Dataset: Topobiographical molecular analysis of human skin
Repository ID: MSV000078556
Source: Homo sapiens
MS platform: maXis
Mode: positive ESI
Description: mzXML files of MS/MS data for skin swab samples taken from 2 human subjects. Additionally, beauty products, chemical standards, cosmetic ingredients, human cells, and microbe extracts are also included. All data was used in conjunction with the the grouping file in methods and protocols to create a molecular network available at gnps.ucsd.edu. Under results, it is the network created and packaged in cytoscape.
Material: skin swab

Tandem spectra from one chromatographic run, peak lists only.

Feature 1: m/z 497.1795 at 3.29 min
LOW ABUNDANCE (≤ 10 %): m/z 131.052	133.083	139.146	141.116	276.094	412.174	437.239
LESS ABUNDANT (10–50 %): m/z 169.045	170.050	185.080	191.146	295.079	296.087	297.146	313.093	344.091	495.262
ABUNDANT (> 50 %): m/z 151.039

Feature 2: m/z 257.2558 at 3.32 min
LESS ABUNDANT (10–50 %): m/z 111.081	117.090	119.082	121.102	141.960	149.134	155.107	159.139	163.073	163.146	173.154	186.062	187.171	221.122	225.156	255.144
ABUNDANT (> 50 %): m/z 103.076	237.218

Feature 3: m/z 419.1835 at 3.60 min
LESS ABUNDANT (10–50 %): m/z 145.065	156.057	167.072	173.059	175.033	181.053	206.091	207.094	217.088	235.097	236.104	265.107	330.110	331.114	351.121	383.149	401.159
ABUNDANT (> 50 %): m/z 205.087

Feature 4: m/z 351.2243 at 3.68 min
LESS ABUNDANT (10–50 %): m/z 115.089	133.099	141.097	171.115	173.134	185.098	233.935	241.163	303.127
ABUNDANT (> 50 %): m/z 149.093	195.100	205.128	209.077	211.137	319.682	333.196	349.161	349.194

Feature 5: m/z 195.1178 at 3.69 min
LOW ABUNDANCE (≤ 10 %): m/z 101.058	105.037	108.962	118.073	121.042	126.965	130.070	133.106	135.077	137.041	142.053	147.056	153.059	158.996	163.040
LESS ABUNDANT (10–50 %): m/z 125.036	139.050
ABUNDANT (> 50 %): m/z 195.115

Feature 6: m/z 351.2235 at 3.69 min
LESS ABUNDANT (10–50 %): m/z 114.970	127.077	151.095	162.105	163.076	189.131	193.130	205.120	212.138	233.196	235.018	272.147	277.178	301.171
ABUNDANT (> 50 %): m/z 131.088	239.179	349.166	349.200

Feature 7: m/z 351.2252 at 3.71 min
LESS ABUNDANT (10–50 %): m/z 109.114	135.082	145.102	154.971	177.072	187.116	195.105	201.094	212.132	224.177	265.144	268.160	281.075	289.192	313.228	331.079
ABUNDANT (> 50 %): m/z 349.161	349.200

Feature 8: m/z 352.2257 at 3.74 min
ABUNDANT (> 50 %): m/z 95.085	101.058	143.069	145.102	163.147	183.104	183.153	211.071	218.960	224.067	231.100	273.188	294.027	297.182	301.226	312.338	320.148	350.222

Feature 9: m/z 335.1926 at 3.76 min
LESS ABUNDANT (10–50 %): m/z 147.114	150.067	151.097	153.087	170.071	187.072	195.098	208.072	227.089	281.188	283.996	295.119	297.196	303.093	310.051	333.201
ABUNDANT (> 50 %): m/z 183.085	333.171

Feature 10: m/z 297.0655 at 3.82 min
LOW ABUNDANCE (≤ 10 %): m/z 149.020	153.128	158.977	159.144	181.116	247.092	277.728
LESS ABUNDANT (10–50 %): m/z 91.056	109.102	123.117	209.116	210.120	239.236	257.004	258.252	275.256	295.177
ABUNDANT (> 50 %): m/z 257.248

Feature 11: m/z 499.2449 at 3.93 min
LOW ABUNDANCE (≤ 10 %): m/z 109.055	120.091	155.087	159.084	165.088	166.091	183.118	215.082	267.197	297.185	321.177	322.122	322.650	462.260	484.244
LESS ABUNDANT (10–50 %): m/z 144.079	262.114
ABUNDANT (> 50 %): m/z 261.109

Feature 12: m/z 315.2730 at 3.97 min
LOW ABUNDANCE (≤ 10 %): m/z 109.074	115.049	121.100	123.046	149.098	150.058	157.968	195.083	205.120	221.121	244.174	260.163	313.172	313.242
LESS ABUNDANT (10–50 %): m/z 105.033	149.059	213.204
ABUNDANT (> 50 %): m/z 212.201

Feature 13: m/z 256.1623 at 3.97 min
LOW ABUNDANCE (≤ 10 %): m/z 97.093	101.061	103.078	104.079	107.084	109.107	111.081	131.108	135.114	139.117	145.101	187.165	191.176	211.210	240.145
LESS ABUNDANT (10–50 %): m/z 105.034	164.079
ABUNDANT (> 50 %): m/z 163.076

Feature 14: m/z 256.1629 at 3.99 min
LOW ABUNDANCE (≤ 10 %): m/z 103.074	106.038	117.089	139.113	159.135	165.081	167.141	187.166	201.181	237.214
LESS ABUNDANT (10–50 %): m/z 105.033	164.078
ABUNDANT (> 50 %): m/z 163.076

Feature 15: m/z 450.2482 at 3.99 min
LOW ABUNDANCE (≤ 10 %): m/z 125.099	156.072	173.079	219.142	225.151	227.124	228.124	245.136	261.111	261.142	336.203	389.194	431.259	435.209
LESS ABUNDANT (10–50 %): m/z 111.044	155.069	434.213
ABUNDANT (> 50 %): m/z 433.205

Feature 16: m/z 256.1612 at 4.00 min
LOW ABUNDANCE (≤ 10 %): m/z 106.036	117.091
LESS ABUNDANT (10–50 %): m/z 105.033	164.078
ABUNDANT (> 50 %): m/z 163.076

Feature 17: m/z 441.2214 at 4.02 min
LESS ABUNDANT (10–50 %): m/z 99.054	125.096	152.104	175.129	238.113	247.087	267.123	268.157	273.201	293.134	318.152	339.126	374.100
ABUNDANT (> 50 %): m/z 165.134	263.128	309.215	432.297	439.211

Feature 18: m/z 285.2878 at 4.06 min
ABUNDANT (> 50 %): m/z 95.087	97.064	103.078	107.084	109.104	111.117	131.105	135.116	139.109	141.102	167.141	191.180	201.184	213.185	223.187	225.035	248.246	256.262

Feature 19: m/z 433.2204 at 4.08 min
LESS ABUNDANT (10–50 %): m/z 101.060	111.045	112.051	113.057	127.073	156.073	173.080	217.105	218.111	227.128	231.121	233.121	245.140	258.105	390.185
ABUNDANT (> 50 %): m/z 155.069	389.178	401.218

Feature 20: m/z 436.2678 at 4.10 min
LOW ABUNDANCE (≤ 10 %): m/z 133.078	232.125	235.085	294.675	377.190
LESS ABUNDANT (10–50 %): m/z 111.041	227.127	231.124	245.137	383.206	384.209	402.222	403.222	433.205	434.207	436.272
ABUNDANT (> 50 %): m/z 213.111	401.215

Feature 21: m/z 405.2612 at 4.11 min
LOW ABUNDANCE (≤ 10 %): m/z 125.096	133.049	153.091	194.068	228.132	246.138	313.202	370.230	403.213
LESS ABUNDANT (10–50 %): m/z 171.101	189.113	218.146	227.127	245.139	369.229	388.242
ABUNDANT (> 50 %): m/z 217.144	387.237

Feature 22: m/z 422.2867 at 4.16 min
LOW ABUNDANCE (≤ 10 %): m/z 105.075	107.084	125.096	126.104	143.104	209.154	214.074	227.125	257.242	285.168	333.202	401.240
LESS ABUNDANT (10–50 %): m/z 217.140	245.143	369.223	370.227	388.239
ABUNDANT (> 50 %): m/z 387.237

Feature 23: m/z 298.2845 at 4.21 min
LOW ABUNDANCE (≤ 10 %): m/z 111.079	126.101	137.092	151.150	175.025	193.163	201.187	205.071	221.231	287.083
LESS ABUNDANT (10–50 %): m/z 95.085	103.075	109.099	239.236	258.249	275.259	276.264
ABUNDANT (> 50 %): m/z 257.246

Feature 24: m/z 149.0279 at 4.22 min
LESS ABUNDANT (10–50 %): m/z 93.034	105.033	105.071	109.099
ABUNDANT (> 50 %): m/z 121.028

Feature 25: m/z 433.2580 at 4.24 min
LOW ABUNDANCE (≤ 10 %): m/z 125.097	163.074	171.100	205.049	208.069	225.080	228.133	295.154	398.228	413.218
LESS ABUNDANT (10–50 %): m/z 235.130	246.142	397.219	415.230	416.235	433.258
ABUNDANT (> 50 %): m/z 227.129	245.139

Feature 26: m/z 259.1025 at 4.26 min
LESS ABUNDANT (10–50 %): m/z 105.034	105.069	109.103	125.097	125.130	135.118	142.095	153.125	163.140	167.143	169.084	215.140	215.210	219.204	229.070	236.096	245.097
ABUNDANT (> 50 %): m/z 257.245

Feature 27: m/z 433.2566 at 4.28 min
LOW ABUNDANCE (≤ 10 %): m/z 191.112	230.113	259.155	261.103	317.171	381.316
LESS ABUNDANT (10–50 %): m/z 171.101	189.115	228.134	246.144	397.224	398.228	416.243	417.243	433.260
ABUNDANT (> 50 %): m/z 227.127	245.138	415.234

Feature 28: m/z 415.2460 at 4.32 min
LESS ABUNDANT (10–50 %): m/z 97.101	107.084	123.074	125.096	143.108	171.101	189.111	197.119	228.130	241.200	255.108	337.659	365.224	379.242	397.219	413.216	413.267
ABUNDANT (> 50 %): m/z 227.126

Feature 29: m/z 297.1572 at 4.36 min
LOW ABUNDANCE (≤ 10 %): m/z 103.072	109.064	109.099	121.101	123.119	177.130	179.141	214.123	236.099	255.229
LESS ABUNDANT (10–50 %): m/z 95.087	134.071	239.234	257.295	258.253	275.259
ABUNDANT (> 50 %): m/z 107.049	257.247

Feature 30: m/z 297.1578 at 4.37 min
LOW ABUNDANCE (≤ 10 %): m/z 108.052	109.103	125.135	127.090	137.132	165.166	187.168	237.228	239.240	240.245	276.261	295.222
LESS ABUNDANT (10–50 %): m/z 111.116	133.064	258.251	275.260
ABUNDANT (> 50 %): m/z 107.050	257.248

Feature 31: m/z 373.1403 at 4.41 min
LESS ABUNDANT (10–50 %): m/z 119.052	135.118	157.129	171.033	198.138	222.068	267.066	269.084	278.215	295.047	358.097
ABUNDANT (> 50 %): m/z 153.017	282.054	300.056	313.071	315.089	328.054	330.108

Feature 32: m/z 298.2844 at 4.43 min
LOW ABUNDANCE (≤ 10 %): m/z 107.045	125.099	155.181	159.140	171.185	179.181	187.162	199.175	207.146	223.210	226.218
LESS ABUNDANT (10–50 %): m/z 109.100	125.130	239.238	258.251	275.259	276.261
ABUNDANT (> 50 %): m/z 257.247

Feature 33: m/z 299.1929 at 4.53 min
LOW ABUNDANCE (≤ 10 %): m/z 99.081	101.058	114.136	117.094	123.114	140.149	153.128	161.097	233.196	247.251
LESS ABUNDANT (10–50 %): m/z 103.075	129.055	205.177	239.236	240.236	258.253	275.258
ABUNDANT (> 50 %): m/z 257.246

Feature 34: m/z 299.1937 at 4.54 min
LOW ABUNDANCE (≤ 10 %): m/z 95.088	97.102	117.088	127.148	165.124	215.196	217.163	241.253	252.005	255.203	259.259	280.202	289.290
LESS ABUNDANT (10–50 %): m/z 239.236	258.249	275.255	276.257
ABUNDANT (> 50 %): m/z 257.246

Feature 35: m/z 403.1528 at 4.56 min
ABUNDANT (> 50 %): m/z 143.108	155.112	165.055	181.009	196.045	219.071	221.124	227.068	284.065	287.052	299.092	302.072	311.049	315.051	343.051	369.231	385.267	400.239

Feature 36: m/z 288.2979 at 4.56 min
LESS ABUNDANT (10–50 %): m/z 145.104	159.109	160.142	163.114	168.147	192.181	193.122	217.193	269.258
ABUNDANT (> 50 %): m/z 241.238	286.289

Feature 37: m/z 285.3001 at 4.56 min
LESS ABUNDANT (10–50 %): m/z 103.075	110.111	111.118	117.096	125.096	129.095	131.102	135.121	143.102	167.142	177.167	181.157	191.105	195.175	211.160	235.171	243.227
ABUNDANT (> 50 %): m/z 240.235

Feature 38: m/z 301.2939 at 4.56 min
LOW ABUNDANCE (≤ 10 %): m/z 103.069	109.099	130.091	139.078	144.107	159.968	164.986	207.141	209.169	242.245	257.245	258.250	259.255	271.115	283.194	285.276
LESS ABUNDANT (10–50 %): m/z 241.235
ABUNDANT (> 50 %): m/z 240.232

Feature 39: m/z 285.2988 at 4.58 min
LESS ABUNDANT (10–50 %): m/z 106.098	129.054	130.073	147.121	155.107	177.164	191.179	225.220	243.230	247.237	258.114	264.099	282.105	283.259
ABUNDANT (> 50 %): m/z 125.090	181.162	215.203	240.231

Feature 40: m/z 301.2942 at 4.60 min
LOW ABUNDANCE (≤ 10 %): m/z 109.033	111.083	115.053	116.107	132.044	154.099	220.203	222.225	233.063	237.181	243.103	257.007	265.183	280.052	285.277	286.134
LESS ABUNDANT (10–50 %): m/z 241.236
ABUNDANT (> 50 %): m/z 240.233

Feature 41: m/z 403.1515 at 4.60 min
LESS ABUNDANT (10–50 %): m/z 163.074	187.072	209.085	223.154	267.064	269.051	271.060	299.077	299.111	345.209
ABUNDANT (> 50 %): m/z 140.069	196.051	212.083	225.089	282.159	324.091	345.094	355.123

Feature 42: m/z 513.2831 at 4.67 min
LESS ABUNDANT (10–50 %): m/z 99.079	126.097	149.095	185.136	283.279	323.179	325.155	358.086	458.208	461.255
ABUNDANT (> 50 %): m/z 111.080	163.109	233.078	261.106	287.005	329.212	479.294	511.256

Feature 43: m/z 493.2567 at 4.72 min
LESS ABUNDANT (10–50 %): m/z 107.051	180.090	212.149	267.155	307.162	363.201	378.204	381.284	441.188	477.216
ABUNDANT (> 50 %): m/z 119.086	198.228	249.107	275.192	365.174	477.325	491.283	491.323

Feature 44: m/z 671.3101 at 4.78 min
LESS ABUNDANT (10–50 %): m/z 149.134	155.040	194.115	201.926	202.110	207.101	228.132	279.051	285.055	323.207	349.146	355.836	534.286	541.179
ABUNDANT (> 50 %): m/z 259.240	487.267	668.336	669.282

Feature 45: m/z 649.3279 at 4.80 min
LESS ABUNDANT (10–50 %): m/z 99.045	111.043	119.086	123.048	133.090	147.116	173.083	217.107	261.107	337.102	380.708	401.949	527.264	605.274	613.337	641.355	647.397
ABUNDANT (> 50 %): m/z 155.069

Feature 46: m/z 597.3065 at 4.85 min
ABUNDANT (> 50 %): m/z 109.103	145.102	154.123	157.082	189.112	197.082	211.024	244.266	291.160	311.221	341.230	351.215	385.218	403.211	457.255	576.824	595.338	595.371

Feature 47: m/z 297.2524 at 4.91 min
LOW ABUNDANCE (≤ 10 %): m/z 109.103	125.936	127.114	151.149	233.228	243.210	261.222	280.209
LESS ABUNDANT (10–50 %): m/z 107.086	123.117	125.096	135.114	239.235	258.249	275.256	276.263	279.230
ABUNDANT (> 50 %): m/z 257.249

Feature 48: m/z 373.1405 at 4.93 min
LESS ABUNDANT (10–50 %): m/z 117.090	131.052	131.086	133.062	151.029	197.052	199.070	211.023	241.055	271.062	272.075	273.059	281.206	300.062	322.054	343.075
ABUNDANT (> 50 %): m/z 183.026	358.104

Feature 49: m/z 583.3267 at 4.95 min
ABUNDANT (> 50 %): m/z 99.042	107.044	109.070	125.096	149.095	161.089	227.127	243.230	244.186	245.106	265.141	269.085	346.147	354.288	408.259	564.877	581.290	581.347

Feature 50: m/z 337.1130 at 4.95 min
LESS ABUNDANT (10–50 %): m/z 131.090	182.118	199.108	207.112	291.234	300.220	320.201
ABUNDANT (> 50 %): m/z 137.052	161.129	211.092	231.103	257.251	279.261	299.300	321.165	335.135	335.216

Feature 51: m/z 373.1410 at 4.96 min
ABUNDANT (> 50 %): m/z 131.086	135.003	155.110	181.119	184.028	184.090	193.014	199.130	201.042	213.092	243.121	253.168	255.079	283.061	299.049	300.071	337.192	338.017

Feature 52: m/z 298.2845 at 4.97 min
LOW ABUNDANCE (≤ 10 %): m/z 109.100	117.071	120.086	135.120	137.135	167.143	178.998	199.150	205.181	221.230	239.237
LESS ABUNDANT (10–50 %): m/z 95.085	117.092	123.116	258.250	275.257	280.258
ABUNDANT (> 50 %): m/z 257.248

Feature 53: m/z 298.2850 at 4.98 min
LOW ABUNDANCE (≤ 10 %): m/z 97.104	121.095	125.096	133.098	136.149	163.073	225.226	251.264	276.259	278.232
LESS ABUNDANT (10–50 %): m/z 101.056	139.112	160.127	221.225	258.252	275.261	280.260
ABUNDANT (> 50 %): m/z 257.248

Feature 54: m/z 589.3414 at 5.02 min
LESS ABUNDANT (10–50 %): m/z 125.095	147.051	213.113	228.134	245.140	383.206	384.208	397.219	402.226	415.233	416.238	535.294	553.298	554.301	572.308
ABUNDANT (> 50 %): m/z 227.127	401.216	571.314

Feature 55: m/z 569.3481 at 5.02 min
LESS ABUNDANT (10–50 %): m/z 312.158	371.252	540.878	549.312	549.587
ABUNDANT (> 50 %): m/z 109.101	147.113	167.107	189.106	263.118	380.177	381.256	496.801	537.344	538.223	553.356	566.812	567.345

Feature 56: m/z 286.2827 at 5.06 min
LOW ABUNDANCE (≤ 10 %): m/z 95.083	103.074	109.100	111.043	115.076	135.115	140.114	149.132	155.106	159.136	177.167	202.081	251.252
LESS ABUNDANT (10–50 %): m/z 238.253	250.253	269.268	286.282
ABUNDANT (> 50 %): m/z 268.263

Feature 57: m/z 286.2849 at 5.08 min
LOW ABUNDANCE (≤ 10 %): m/z 99.024	149.133
LESS ABUNDANT (10–50 %): m/z 95.084	103.076	107.086	109.097	125.094	150.133	173.160	187.176	201.182	216.217	238.256	250.256	251.206	269.264	286.282
ABUNDANT (> 50 %): m/z 268.263

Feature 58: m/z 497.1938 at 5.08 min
ABUNDANT (> 50 %): m/z 121.104	126.985	133.076	146.093	201.172	205.125	235.094	237.086	253.149	261.112	352.095	363.137	381.086	419.332	444.133	445.122	477.329	485.289

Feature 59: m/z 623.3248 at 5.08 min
LESS ABUNDANT (10–50 %): m/z 111.043	135.081	209.086	263.076	359.079	547.283
ABUNDANT (> 50 %): m/z 133.065	213.111	227.129	243.939	248.915	337.102	439.248	569.311	609.323	620.333	621.301	621.410

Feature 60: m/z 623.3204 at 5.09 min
ABUNDANT (> 50 %): m/z 109.068	191.124	194.126	215.108	227.127	263.089	269.941	338.127	351.205	353.184	365.144	373.961	417.229	435.245	558.141	561.363	620.382	621.388

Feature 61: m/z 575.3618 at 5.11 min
LOW ABUNDANCE (≤ 10 %): m/z 97.102
LESS ABUNDANT (10–50 %): m/z 107.086	228.132	245.141	293.213	370.234	388.243	397.224	415.232	416.235	539.322	540.331	555.353	558.333
ABUNDANT (> 50 %): m/z 227.128	369.228	387.238	557.334

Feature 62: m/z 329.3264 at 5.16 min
LOW ABUNDANCE (≤ 10 %): m/z 105.033	109.103	125.092	143.111	145.097	172.997	195.144	258.181	270.094	270.266	275.199	286.276	293.210	296.240	313.169
LESS ABUNDANT (10–50 %): m/z 149.059	269.267
ABUNDANT (> 50 %): m/z 268.263

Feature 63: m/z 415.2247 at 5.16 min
LOW ABUNDANCE (≤ 10 %): m/z 104.062	125.099	189.087	247.102	269.040	295.214	296.117	317.213	318.162	345.257	357.146	382.207	383.219
LESS ABUNDANT (10–50 %): m/z 107.083	129.054	281.141	413.275
ABUNDANT (> 50 %): m/z 119.085

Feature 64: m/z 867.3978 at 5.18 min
LOW ABUNDANCE (≤ 10 %): m/z 108.086	155.107	163.076	171.096	213.161	214.146	240.111	265.176	290.241	359.253	393.310	437.194	438.194	453.877	689.308
LESS ABUNDANT (10–50 %): m/z 454.170	455.167
ABUNDANT (> 50 %): m/z 453.166

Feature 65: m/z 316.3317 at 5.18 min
LESS ABUNDANT (10–50 %): m/z 102.092	105.033	133.099	145.088	150.060	181.084	184.141	193.227	223.115	225.220	227.133	244.209	264.267	279.226	291.278	314.334
ABUNDANT (> 50 %): m/z 149.058

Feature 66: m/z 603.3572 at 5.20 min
LOW ABUNDANCE (≤ 10 %): m/z 125.097	135.079	153.090	171.100	189.112	228.129	245.135	417.240
LESS ABUNDANT (10–50 %): m/z 397.223	398.225	416.236	567.315	568.316	569.331	586.330
ABUNDANT (> 50 %): m/z 227.127	415.232	585.325

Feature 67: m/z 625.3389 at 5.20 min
LESS ABUNDANT (10–50 %): m/z 189.090	214.997	222.139	342.326	381.228	623.319
ABUNDANT (> 50 %): m/z 125.094	137.099	153.092	171.105	189.123	193.076	211.096	398.219	399.223	414.716	417.236	437.215

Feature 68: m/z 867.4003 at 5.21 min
LOW ABUNDANCE (≤ 10 %): m/z 105.067	119.086	183.112	221.068	269.190	311.049	321.173	415.197	427.108	437.195	438.199	451.257	454.282	456.898	857.428
LESS ABUNDANT (10–50 %): m/z 454.171	455.165
ABUNDANT (> 50 %): m/z 453.167

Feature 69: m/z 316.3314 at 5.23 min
LESS ABUNDANT (10–50 %): m/z 97.102	105.032	106.084	144.062	150.063	167.099	173.131	183.139	200.111	223.059	230.052	272.255	279.235	280.252	298.314	299.177	301.157
ABUNDANT (> 50 %): m/z 149.060

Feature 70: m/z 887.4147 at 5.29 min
ABUNDANT (> 50 %): m/z 141.092	147.959	155.074	178.987	278.103	291.201	333.046	363.213	367.252	368.709	373.166	525.249	615.091	636.913	739.178	883.424	884.419	884.461

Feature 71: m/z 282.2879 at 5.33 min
ABUNDANT (> 50 %): m/z 115.077	117.092	133.087	139.108	149.136	162.105	167.141	171.078	177.113	177.159	209.186	242.886	243.103	248.248	252.265	264.266	266.220	280.161

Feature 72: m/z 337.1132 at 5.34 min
LESS ABUNDANT (10–50 %): m/z 99.048	125.056	139.123	152.047	163.114	165.126	167.956	199.171	227.056	259.169	265.254	273.180	294.139	299.266	300.154	319.252	335.334
ABUNDANT (> 50 %): m/z 335.222

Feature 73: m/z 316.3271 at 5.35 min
LESS ABUNDANT (10–50 %): m/z 95.083	127.086	137.097	151.066	179.144	190.108	217.078	245.222	246.231	251.113	255.244	261.151	261.222	272.052	278.228	310.685
ABUNDANT (> 50 %): m/z 105.035	149.061

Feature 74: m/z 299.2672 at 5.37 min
LOW ABUNDANCE (≤ 10 %): m/z 95.086	103.073	122.101	133.090	139.146	149.131	165.170	176.036	177.090	184.052	240.244	259.263	281.058
LESS ABUNDANT (10–50 %): m/z 239.237	258.251	275.258	282.278
ABUNDANT (> 50 %): m/z 257.247
